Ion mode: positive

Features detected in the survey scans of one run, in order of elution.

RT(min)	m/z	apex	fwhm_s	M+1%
15.00	782.577	1.5e1	14	-
15.00	394.350	4.5e0	8	-
15.00	410.345	4.2e0	8	-
15.01	100.960	1.2e1	7	-
15.01	408.371	9.1e0	9	-
15.03	336.321	1.1e1	18	-
15.03	228.193	7.1e0	11	-
15.05	703.546	1.4e1	11	-
15.05	102.075	7.1e0	12	-
15.05	102.132	6.1e0	15	-
15.07	715.198	1.7e1	8	-
15.07	246.876	1.2e1	7	-
15.07	223.067	6.1e0	6	-
15.07	263.883	3.0e0	5	-
15.08	927.243	1.5e1	8	-
15.08	537.166	1.0e1	7	-
15.08	103.960	1.0e1	15	-
15.08	171.150	9.2e0	30	-
15.10	147.937	1.6e1	11	-
15.10	156.992	1.0e1	10	-
15.10	137.967	7.9e0	26	-
15.10	597.463	5.1e0	6	-
15.12	141.960	1.8e1	21	-
15.12	172.987	1.4e1	8	-
15.12	639.294	1.2e1	8	-
15.12	102.506	1.2e1	22	-
15.12	153.128	1.0e1	21	-
15.13	119.964	8.6e0	8	-
15.15	283.266	9.1e0	10	-
15.15	297.084	8.1e0	13	-
15.17	778.537	1.1e1	6	-
15.17	124.965	7.1e0	11	-
15.18	715.208	1.4e1	5	-
15.18	716.198	1.4e1	8	-
15.18	672.532	1.3e1	6	-
15.20	760.558	6.1e0	9	-
15.20	136.023	6.1e0	14	-
15.22	102.090	2.0e1	4	-
15.22	108.516	1.3e1	10	-
15.22	571.459	1.2e1	13	-
